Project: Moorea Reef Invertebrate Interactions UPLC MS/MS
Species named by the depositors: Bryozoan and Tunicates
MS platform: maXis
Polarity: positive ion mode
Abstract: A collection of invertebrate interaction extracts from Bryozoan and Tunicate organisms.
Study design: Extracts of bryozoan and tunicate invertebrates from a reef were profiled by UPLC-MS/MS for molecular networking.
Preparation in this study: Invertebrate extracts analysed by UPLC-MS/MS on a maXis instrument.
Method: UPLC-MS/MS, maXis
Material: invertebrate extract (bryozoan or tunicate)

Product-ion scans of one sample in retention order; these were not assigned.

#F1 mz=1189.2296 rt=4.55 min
#M/Z|Abundance
268.2225|100
980.5550|17
74.0401|16
902.6516|15
1007.2603|14
274.1074|14
269.2247|13
1045.5940|13
954.5403|10
268.8672|10
943.9573|10
1043.6526|9
1138.0757|8
1121.0898|4
849.0165|2

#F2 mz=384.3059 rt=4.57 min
#M/Z|Abundance
384.3088|100
313.2048|45
290.9044|42
331.2115|35
235.9367|32
212.9727|31
261.9849|31
267.1579|30
312.8905|30
225.0635|29
197.2098|29
269.1740|29
237.0806|27
289.1194|27
297.8866|27
286.0971|27
144.0139|26
278.8733|26

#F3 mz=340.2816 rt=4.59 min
#M/Z|Abundance
340.2825|100
228.9383|46
247.7296|46
109.1006|44
242.9197|44
318.9001|44
129.0234|43
321.8800|42
188.0784|40
130.9982|39
262.9001|37
278.9365|37
318.8717|36
240.9397|33
224.9055|33
288.1561|33
184.0739|32
185.0818|32

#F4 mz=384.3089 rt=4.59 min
#M/Z|Abundance
384.3086|100
177.0479|42
269.9121|40
263.8903|39
327.8884|38
316.2418|37
326.8699|36
252.1191|36
231.0769|34
188.9988|33
288.1396|33
197.2128|31
213.0976|31
212.0015|31
290.8910|31
302.8713|30
340.2921|30
280.9131|29

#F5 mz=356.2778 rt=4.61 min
#M/Z|Abundance
356.2729|100
300.9083|17
229.9505|14
130.9986|13
106.0886|13
299.9016|12
266.9564|12
294.9451|12
295.2047|12
254.8772|12
354.2723|12
230.9257|11
201.1226|11
299.2037|11
267.1644|10
180.9435|10
233.1283|10
332.1628|10

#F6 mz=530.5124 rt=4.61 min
#M/Z|Abundance
437.1927|100
471.3415|73
474.2568|68
151.0826|62
434.8873|59
437.4960|59
451.5016|58
270.9227|57
340.2715|57
443.5030|56
167.0543|52
380.9276|52
412.2727|52
190.0803|51
404.3992|51
417.8362|49
475.3052|49
507.4868|49

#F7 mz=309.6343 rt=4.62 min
#M/Z|Abundance
276.9041|100
239.1400|91
294.9186|87
192.2225|81
90.0947|77
228.9713|73
247.9142|73
156.8001|71
242.9320|70
262.2457|69
209.0780|64
250.9329|63
191.0303|59
202.0404|59
266.1608|57
274.1339|57
213.0366|56
139.0733|54

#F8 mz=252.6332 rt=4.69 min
#M/Z|Abundance
234.9491|100
216.9407|45
162.0561|23
221.9205|21
222.0302|20
159.0847|19
163.1850|17
230.9304|17
231.0072|17
242.1420|17
52.9947|17
160.0973|17
217.9415|17
177.0028|16
235.9610|16
140.9159|16
144.0903|16
198.9310|15

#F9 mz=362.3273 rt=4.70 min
#M/Z|Abundance
300.2892|100
256.2625|24
146.1161|23
302.2911|17
301.2894|14
269.0498|14
244.1672|12
260.9073|12
344.3211|12
301.3192|12
314.8988|12
339.8918|12
270.2812|11
223.1013|11
121.0948|11
247.9266|10
357.2357|10
102.0992|9

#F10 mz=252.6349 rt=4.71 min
#M/Z|Abundance
234.9479|100
216.9400|35
235.9579|29
185.0924|19
231.9325|17
218.9291|17
177.1297|16
198.0876|16
187.1465|15
191.9356|15
103.0540|15
116.0596|15
194.9537|15
133.0989|14
164.0294|14
113.9841|14
209.9530|14
235.9324|14

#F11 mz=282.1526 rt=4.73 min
#M/Z|Abundance
242.9038|100
244.1360|97
134.1105|89
187.1464|85
230.1192|82
247.0950|82
145.1066|74
197.0532|73
254.1345|73
135.0819|70
143.9995|68
184.9841|68
241.0783|68
262.0587|68
132.0066|67
182.9883|67
268.1403|65
159.1122|64

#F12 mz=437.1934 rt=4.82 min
#M/Z|Abundance
437.1906|100
246.0290|14
113.9861|13
333.8972|13
346.1904|13
332.8811|12
142.0299|11
109.1004|11
382.9755|11
218.0822|10
66.9306|10
292.8170|10
151.0090|10
295.9292|10
317.1934|10
364.6681|9
380.3526|9
302.9295|9

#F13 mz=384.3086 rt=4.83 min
#M/Z|Abundance
384.3076|100
331.2127|40
264.8510|26
281.8902|25
149.8162|25
237.1201|24
230.1009|24
252.9087|21
311.8600|21
133.0965|20
296.8640|20
289.7314|19
95.0854|19
160.0367|19
224.0706|18
328.8789|18
130.9984|17
346.9018|17

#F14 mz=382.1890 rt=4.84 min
#M/Z|Abundance
341.2345|100
260.9203|97
308.1025|97
295.1394|87
234.2164|83
258.9383|83
331.2141|80
163.0754|75
240.9177|75
109.1016|73
313.2069|70
296.2612|68
312.8900|68
331.2494|67
95.0835|62
229.0492|62
295.2009|62
249.9316|60

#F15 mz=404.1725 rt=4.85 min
#M/Z|Abundance
301.2909|100
256.2632|81
238.2498|80
299.9012|74
300.2872|72
114.0945|60
240.2698|57
322.9686|57
344.8651|57
236.0769|56
278.0762|56
373.0874|53
301.1439|52
224.2106|51
318.1364|49
196.2024|48
283.1572|48
254.7975|47

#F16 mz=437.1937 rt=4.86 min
#M/Z|Abundance
437.1925|100
412.8456|21
331.0502|15
316.3334|15
241.1461|14
95.0873|13
384.1595|13
102.8864|13
232.9578|13
415.8699|13
265.9105|13
267.9024|13
321.1838|13
290.1242|12
305.9382|12
334.9301|12
113.0410|12
142.9416|12

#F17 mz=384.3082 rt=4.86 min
#M/Z|Abundance
384.3054|100
235.0846|16
282.8828|15
181.1278|14
332.2310|13
289.9311|13
205.0621|13
313.2118|12
95.1009|12
215.2103|12
308.2910|11
338.0934|11
278.8893|10
225.1407|10
250.9388|10
194.0991|10
241.2017|10
266.1343|10

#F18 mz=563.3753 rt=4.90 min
#M/Z|Abundance
563.3793|100
198.9898|28
300.8766|26
425.7763|25
290.1343|24
403.2992|24
161.0977|24
503.8049|23
237.7697|23
410.8354|23
454.1712|23
457.9855|23
482.9054|23
350.8842|22
383.9685|22
437.1873|21
561.3591|21
417.8272|21

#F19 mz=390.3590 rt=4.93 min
#M/Z|Abundance
328.3200|100
390.3533|36
284.2965|27
329.3276|21
328.8790|18
231.1310|16
251.0901|16
102.0931|16
269.9084|16
302.3102|15
118.0759|14
147.1189|14
371.9243|14
191.0822|14
250.0166|14
277.9038|14
384.8578|14
78.8813|13

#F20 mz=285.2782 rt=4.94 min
#M/Z|Abundance
270.2845|100
102.0894|97
245.8983|97
194.0522|92
212.9174|85
177.0318|82
107.0494|80
210.9629|77
154.9971|75
244.2602|75
149.1160|73
151.1118|73
258.9097|73
211.0929|72
219.0851|70
131.0805|68
155.9320|65
232.0846|63

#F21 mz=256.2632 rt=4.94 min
#M/Z|Abundance
256.2623|100
234.9475|34
103.0984|32
205.0225|25
232.1361|25
123.0859|23
246.7192|23
170.0080|23
198.9211|23
104.1106|22
237.9388|22
165.1496|21
215.0532|21
135.0797|20
156.9594|20
218.9439|20
153.0864|20
240.2392|19

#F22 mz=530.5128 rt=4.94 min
#M/Z|Abundance
437.1924|100
466.5344|30
186.9316|26
438.1782|25
433.4903|23
217.7448|23
498.5119|21
498.5781|21
484.8618|21
462.2526|20
420.3441|19
443.0965|19
352.0854|18
296.2751|18
508.5041|18
240.9148|17
437.2377|17
310.9757|17

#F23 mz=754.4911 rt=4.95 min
#M/Z|Abundance
340.2775|100
341.2882|50
437.1841|45
203.1881|35
524.3140|35
167.1056|33
269.0923|33
184.0751|33
361.3035|33
342.3495|32
340.2367|31
341.3308|31
640.7836|30
630.7285|27
135.0635|26
597.0584|26
164.0268|25
614.1205|25

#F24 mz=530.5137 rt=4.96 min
#M/Z|Abundance
437.1928|100
438.2054|71
451.4908|62
388.9070|54
436.9050|51
443.4983|48
463.4933|48
393.8847|47
432.5216|47
452.5050|44
454.0402|44
421.2456|43
445.7883|43
282.0941|42
309.1440|42
519.5065|42
416.4627|41
499.4754|41

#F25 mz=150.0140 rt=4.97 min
#M/Z|Abundance
134.9409|100
98.3558|43

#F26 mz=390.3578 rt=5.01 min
#M/Z|Abundance
328.3217|100
390.3567|84
284.2931|71
269.1355|29
301.9127|29
227.8648|25
306.1959|24
254.8801|23
145.0462|23
337.8815|23
387.1321|22
253.1904|21
287.1523|21
90.9442|21
197.0085|20
370.8894|20
190.0855|20
354.8710|20

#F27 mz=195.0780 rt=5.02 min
#M/Z|Abundance
174.9695|100
158.9691|48
156.9649|41
119.0961|38
170.9662|34
134.0598|32
135.0541|32
152.9498|32
192.9758|29
138.9622|29
114.0902|28
120.9521|27
193.0117|27
151.0408|23
131.0030|23
116.9311|20
75.9277|20
133.0599|16

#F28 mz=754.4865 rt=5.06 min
#M/Z|Abundance
340.2815|100
437.1900|42
341.2877|35
387.1397|24
184.0724|22
631.7522|22
517.8255|19
582.7635|17
135.0032|17
347.1907|17
362.8964|17
600.0114|17
663.3886|17
598.3268|16
671.9611|16
342.2826|15
249.9441|15
584.8734|15

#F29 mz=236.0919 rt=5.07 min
#M/Z|Abundance
216.9381|100
198.9345|59
179.1044|58
142.0370|55
127.0105|54
176.9469|53
226.1685|53
218.9554|50
98.9741|49
130.9996|49
52.9989|48
135.0795|47
180.0880|46
105.0278|45
116.9332|43
190.9639|42
215.9257|42
123.1277|41

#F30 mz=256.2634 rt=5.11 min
#M/Z|Abundance
256.2623|100
240.2608|28
240.9392|21
149.0381|18
156.0440|18
234.9409|17
234.9687|17
182.1893|17
252.9419|17
120.0639|17
213.0042|17
58.9290|16
229.9259|16
216.9345|15
236.9483|15
169.0547|14
76.0646|14
206.1230|14

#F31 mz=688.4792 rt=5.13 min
#M/Z|Abundance
274.2735|100
275.2775|17
413.2538|12
272.7618|12
254.2484|10
325.1705|10
296.2611|10
297.2581|10
584.1423|10
119.0865|10
543.4443|9
532.3596|9
340.2839|9
240.9176|9
365.0213|8
426.1294|8
273.2910|8
347.8506|8

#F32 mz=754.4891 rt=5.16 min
#M/Z|Abundance
340.2814|100
437.1975|27
341.2813|22
342.2815|12
438.1920|11
191.8445|7
436.6884|6
338.9643|6
551.7662|6
230.8043|6
190.1210|5
521.1392|5
652.2474|5
203.8306|5
184.0699|5
336.2130|5
481.2459|5
664.7314|5

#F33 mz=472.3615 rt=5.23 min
#M/Z|Abundance
472.3585|100
261.9717|10
433.8836|9
252.0997|9
221.1388|8
181.7790|8
456.1745|8
185.1546|7
354.8524|7
393.9123|7
131.0850|7
153.0051|7
324.8337|7
356.9348|7
461.1540|6
200.1983|6
113.9841|6
141.0457|6

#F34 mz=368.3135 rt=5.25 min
#M/Z|Abundance
368.3087|100
136.0832|37
157.1014|34
253.1904|32
352.3590|32
165.0881|30
219.1704|30
267.9285|29
289.8940|29
306.3292|29
221.9233|28
100.0734|28
239.0228|28
254.1470|28
282.2944|28
200.8911|27
207.1123|27
267.0502|27

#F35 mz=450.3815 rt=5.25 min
#M/Z|Abundance
344.3134|100
450.3766|76
316.9243|26
346.3167|25
244.2136|24
298.9238|24
339.1586|24
300.1148|23
367.3661|23
299.9184|22
177.9459|21
334.9448|21
121.1035|21
306.9446|21
416.8685|21
158.0801|20
330.1607|20
404.8747|20

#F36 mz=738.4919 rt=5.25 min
#M/Z|Abundance
437.1923|100
438.1964|40
439.2005|17
296.9909|8
412.8336|8
626.7004|8
233.7509|7
126.0783|7
453.1589|6
495.7173|6
207.1066|6
619.7222|6
429.8493|6
252.0081|6
303.1131|6
498.8619|6
550.5199|6
406.0843|5

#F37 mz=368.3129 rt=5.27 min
#M/Z|Abundance
368.3151|100
288.8890|27
279.0388|27
194.1573|26
231.9389|26
119.0526|25
301.8987|25
197.0893|24
249.9379|22
237.0986|22
107.0904|22
134.9963|22
265.8943|22
238.0582|21
270.2776|21
149.0988|20
235.1243|20
356.8332|19

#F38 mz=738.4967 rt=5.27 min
#M/Z|Abundance
437.1942|100
438.1970|40
439.2159|13
324.2887|8
439.1927|8
553.1970|8
439.2018|7
674.1025|7
626.7660|6
329.1531|6
583.2584|6
184.0708|5
342.2608|5
663.3427|5
360.2528|5
324.2567|5
340.9962|5
608.8327|5

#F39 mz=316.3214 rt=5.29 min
#M/Z|Abundance
316.3173|100
106.0850|95
256.2687|86
298.3087|81
197.0782|59
125.1354|58
217.1199|54
224.1540|51
111.0180|50
165.9069|48
284.2896|48
270.2809|46
295.9942|45
262.1422|43
58.0726|41
102.0920|41
169.1002|41
277.0854|41

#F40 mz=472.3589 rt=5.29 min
#M/Z|Abundance
472.3569|100
178.1635|17
200.2066|17
412.2599|16
433.1131|15
254.1026|15
327.8517|15
333.9445|15
175.1314|14
185.0841|14
368.8772|14
246.7440|14
313.8723|14
256.2186|14
379.3409|14
340.2290|13
139.0238|13
166.0683|13

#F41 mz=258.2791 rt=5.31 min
#M/Z|Abundance
256.2662|100
131.0030|84
234.9627|84
179.9893|75
142.0181|69
134.0689|63
164.0827|59
119.0504|58
125.0909|57
163.0271|56
236.9487|56
176.1225|54
218.9411|53
216.9263|50
105.0665|47
128.9443|47
213.9371|47
98.9820|46

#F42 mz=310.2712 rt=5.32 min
#M/Z|Abundance
294.9134|100
276.9056|48
258.8947|37
127.0360|36
290.8903|36
209.0172|35
94.9361|35
214.8807|34
137.0981|33
109.1004|33
261.1545|33
175.1129|32
156.8870|31
168.0380|29
252.9403|29
260.9328|29
224.9438|27
233.0975|27

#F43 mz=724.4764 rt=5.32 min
#M/Z|Abundance
437.1923|100
438.1959|26
143.0034|12
425.6820|11
560.5047|11
359.2607|11
290.9989|11
300.9077|10
568.7708|10
462.1409|9
292.2692|9
484.1608|9
614.7361|9
137.0608|8
241.0967|8
342.9050|8
721.4441|8
601.9088|8

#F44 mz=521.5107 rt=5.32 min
#M/Z|Abundance
451.4864|100
498.4935|83
507.4962|83
480.4654|80
392.8903|52
439.2650|49
405.0267|48
229.1063|46
402.8760|46
489.4796|45
475.8508|43
361.2841|41
371.3797|39
437.1894|39
494.9513|38
498.9908|38
329.8824|38
359.3210|38

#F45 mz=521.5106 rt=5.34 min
#M/Z|Abundance
395.4740|100
417.1405|45
453.1545|45
498.4907|42
135.0772|39
476.2674|37
396.9971|35
440.8171|35
508.0000|35
318.2959|34
424.4649|34
510.0047|33
405.4911|33
443.0122|33
507.4991|33
240.1403|32
318.9811|31
415.2780|31

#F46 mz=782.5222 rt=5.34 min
#M/Z|Abundance
368.3077|100
369.3157|54
437.1965|49
438.1942|21
247.0064|17
581.4008|17
244.1483|16
253.9979|15
496.8026|15
181.1546|14
510.7980|13
184.0724|12
207.9976|12
563.7491|12
235.1365|12
314.2846|12
469.7399|12
469.3477|11

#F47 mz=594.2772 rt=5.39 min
#M/Z|Abundance
571.2593|100
572.2638|35
589.2618|33
448.2102|29
553.0381|27
553.2526|27
419.2580|26
213.1611|25
327.2218|25
410.1868|25
239.9616|25
498.4489|25
446.1997|24
485.2513|23
524.2726|23
489.7262|23
573.2709|23
427.1361|22

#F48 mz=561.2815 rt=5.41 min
#M/Z|Abundance
561.2773|100
559.2634|38
146.9802|38
142.9398|33
145.0994|22
184.0654|22
197.1285|20
290.0768|20
420.4579|20
123.0373|19
380.3138|19
495.2700|19
189.0859|18
167.0514|18
183.0361|18
257.1809|18
144.9341|17
284.2862|16

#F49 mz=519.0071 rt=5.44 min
#M/Z|Abundance
184.0715|100
517.1636|87
104.1065|72
344.9893|52
451.4964|52
448.8211|49
389.0011|48
424.4725|48
178.0626|46
507.4966|46
442.9894|44
202.0684|43
256.2600|43
149.0527|42
244.2693|42
379.2674|42
419.0114|41
508.0025|41

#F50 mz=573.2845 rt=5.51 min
#M/Z|Abundance
573.2827|100
142.9361|51
437.1977|43
471.1164|39
379.1590|34
459.8138|34
116.0724|34
443.1256|33
503.5464|33
177.0979|30
290.9041|29
451.4882|29
342.8794|29
299.2335|27
506.8367|27
570.3423|27
303.1928|27
422.2095|26

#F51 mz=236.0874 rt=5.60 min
#M/Z|Abundance
198.9282|100
149.0576|70
181.0637|64
194.0022|62
216.9320|59
107.0909|57
168.9696|57
200.9278|57
150.0476|56
77.8759|55
163.0551|55
141.0396|54
169.0187|54
207.0522|53
217.0145|53
114.0286|52
105.0727|49
141.0220|49

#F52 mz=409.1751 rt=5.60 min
#M/Z|Abundance
322.3099|100
409.1728|89
378.8918|77
402.9441|68
279.1487|64
336.1545|63
278.1393|61
370.8971|60
363.1241|59
363.1696|56
196.1078|55
312.0814|54
270.9355|53
104.1025|52
335.8920|52
366.8631|52
267.9156|51
135.1212|49

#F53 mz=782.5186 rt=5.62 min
#M/Z|Abundance
368.3127|100
437.1914|21
369.3172|21
370.3238|6
438.1926|5
439.2003|4
144.0663|4
429.7422|3
339.2027|3
123.9945|3
476.2894|3
104.1004|3
610.5912|3
138.0547|3
184.0679|3
566.1321|3
690.9800|3
365.1432|3

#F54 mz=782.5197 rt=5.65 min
#M/Z|Abundance
368.3127|100
369.3157|24
437.1933|21
438.1955|7
439.1975|3
368.3571|3
302.3032|2
370.3207|2
438.2496|2
368.4149|2

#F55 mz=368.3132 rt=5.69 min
#M/Z|Abundance
368.3129|100
268.2619|31
218.0000|10
196.0549|9
227.0219|8
341.2306|8
290.8837|8
123.1168|7
266.1345|7
360.2466|7
258.0944|7
100.9928|7
139.0403|7
211.0610|7
138.1271|7
135.1146|6
219.0968|6
249.1054|6

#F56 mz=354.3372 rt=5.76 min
#M/Z|Abundance
354.3359|100
336.3305|23
352.3130|17
142.9037|17
308.8014|15
288.9197|14
212.9283|13
240.9302|12
260.9330|12
109.0610|12
236.9090|12
317.2184|12
191.9522|11
295.2079|11
337.3283|11
252.9216|11
310.2992|11
312.3733|10

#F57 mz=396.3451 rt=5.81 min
#M/Z|Abundance
396.3427|100
336.3238|51
367.1796|20
232.0210|18
184.0720|17
337.3270|16
365.8659|13
196.9779|12
331.2171|12
162.9562|12
188.0319|12
267.9060|12
270.0770|12
160.1149|11
197.0142|11
254.2360|11
136.9283|11
137.0284|10

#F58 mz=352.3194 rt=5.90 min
#M/Z|Abundance
311.3088|100
150.0037|88
310.3055|88
336.3245|85
271.0598|67
224.9707|59
172.9457|56
195.1091|55
334.3062|55
210.9657|53
212.9209|53
293.9311|52
152.9485|49
256.1422|49
273.1333|48
218.9319|47
285.0011|47
331.2169|47

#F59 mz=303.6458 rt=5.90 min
#M/Z|Abundance
272.9328|100
102.0911|91
148.0395|86
284.2990|81
191.0245|80
200.0463|80
215.0937|80
167.0643|78
212.2372|78
281.1827|78
123.0086|75
130.9985|75
176.9629|70
103.0862|69
109.1025|69
135.1142|69
207.0980|67
221.1003|67

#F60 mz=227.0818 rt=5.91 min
#M/Z|Abundance
184.9658|100
174.9857|66
171.0546|48
120.9613|43
107.0889|42
152.9534|41
167.9653|41
121.9740|41
185.9728|38
156.9763|37
119.0874|36
133.0094|36
153.0051|35
144.1403|34
159.0377|34
186.9505|34
67.9285|34
141.9233|34

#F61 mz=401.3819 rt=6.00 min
#M/Z|Abundance
338.3400|100
339.3446|26
401.3791|22
399.3542|19
317.1412|17
102.0909|16
383.3815|16
353.1542|14
335.1508|13
382.3675|11
186.1861|10
337.3251|10
340.3480|9
184.0791|8
131.0031|8
339.4007|8
191.1099|7
59.0070|7

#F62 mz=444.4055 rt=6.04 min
#M/Z|Abundance
444.4015|100
382.3643|93
339.3398|34
338.3398|24
383.3694|22
123.1167|21
146.1146|18
442.3791|18
144.0996|12
333.0038|12
336.3275|12
253.1112|11
441.3707|11
152.0789|11
404.6706|11
118.0456|11
136.9235|11
239.1335|11

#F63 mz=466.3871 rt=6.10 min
#M/Z|Abundance
466.3834|100
464.3694|52
104.1064|30
269.1475|12
184.0714|11
281.1126|9
240.0324|9
417.0714|9
352.3178|9
161.9724|8
335.2323|8
187.0919|8
190.1156|8
240.1002|8
334.8537|8
397.3499|8
109.0983|8
286.3019|7

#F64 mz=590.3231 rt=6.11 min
#M/Z|Abundance
146.9796|100
147.9837|85
532.2440|78
131.0872|69
385.2783|64
531.2981|55
314.1048|52
109.1045|51
493.2173|50
224.9020|48
484.9619|48
559.2857|48
404.9506|46
437.1915|46
119.0851|45
574.1625|42
531.2484|41
94.0776|39

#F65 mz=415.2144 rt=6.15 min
#M/Z|Abundance
356.3514|100
312.3228|39
256.2601|18
119.0830|15
146.1183|15
400.3725|12
261.1687|12
263.1570|11
320.8952|10
132.1020|10
182.9984|9
71.9281|9
337.1981|9
157.1562|8
259.1207|8
243.1301|8
379.1976|8
240.0232|8

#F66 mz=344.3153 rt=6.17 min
#M/Z|Abundance
342.3765|100
284.2629|70
174.1800|47
283.2691|44
169.1377|35
298.3568|32
154.0583|32
106.0853|31
210.9657|31
109.1025|30
213.2367|30
261.0454|30
119.0180|29
283.3180|29
95.9037|29
95.0835|28
320.9453|28
196.9778|27

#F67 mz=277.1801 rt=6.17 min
#M/Z|Abundance
149.0246|100
205.0867|56
193.1190|53
179.1099|52
214.9683|47
123.0462|46
216.9381|45
57.0871|44
139.0286|44
129.0006|43
141.0693|43
134.9425|42
161.0928|42
165.0606|42
236.0922|42
118.9171|40
218.0999|40
152.9538|39

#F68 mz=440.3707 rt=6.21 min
#M/Z|Abundance
440.3696|100
266.2835|31
382.3676|13
284.2976|11
267.2878|9
338.3426|6
364.2588|5
380.3567|5
150.0475|5
382.2284|5
426.3864|4
240.0262|4
357.9424|4
296.0455|4
255.1054|4
155.0069|4
338.3072|4
49.9639|4

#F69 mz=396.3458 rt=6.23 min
#M/Z|Abundance
396.3438|100
338.3372|18
152.0176|3
219.1968|3
237.2548|3
150.1121|3
261.0259|3
352.3201|3
147.1140|3
387.8132|3
296.3022|3
335.3233|3
320.8844|3
171.0753|3
302.2202|3
135.0980|3
311.2280|3
362.3018|3

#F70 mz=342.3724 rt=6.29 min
#M/Z|Abundance
342.3738|100
230.2444|29
283.2587|22
298.3042|18
212.2366|17
179.9709|17
136.0825|15
324.3574|15
109.1026|14
139.0404|13
174.1830|13
245.1161|13
170.1896|12
272.9397|12
326.3338|12
129.0527|12
340.3213|12
175.1832|11

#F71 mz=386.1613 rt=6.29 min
#M/Z|Abundance
300.0979|100
256.2650|94
339.2176|84
352.6679|81
161.1004|80
335.1344|80
336.9117|78
254.2107|75
313.1718|72
316.2203|72
292.0860|70
305.2467|70
383.2834|70
121.1015|69
160.0067|69
342.1840|69
135.1190|67
327.0243|67

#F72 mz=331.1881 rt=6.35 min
#M/Z|Abundance
311.3125|100
312.3178|46
143.1820|37
241.1463|37
329.1425|37
100.0754|37
144.0591|37
201.0688|35
230.9359|33
185.0112|33
104.1106|32
149.0164|32
279.2916|32
249.0992|31
121.0642|30
279.9269|30
291.8956|30
294.3132|30

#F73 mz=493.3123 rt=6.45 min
#M/Z|Abundance
493.3111|100
104.1043|45
435.2177|27
312.1624|20
339.2922|19
166.0633|18
335.2109|18
378.8843|18
243.1210|17
176.9948|17
72.9897|17
171.1120|17
57.0871|16
193.0008|16
281.1563|16
485.6943|16
180.1176|16
181.0218|16

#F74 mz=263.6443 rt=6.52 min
#M/Z|Abundance
262.1413|100
136.9305|80
190.9559|78
154.9396|63
247.1223|52
243.0681|45
177.0370|43
161.0928|42
243.1984|42
118.9203|39
161.9573|39
246.8972|38
256.2579|37
207.9834|36
212.1084|36
119.0852|35
152.9510|35
162.1016|34
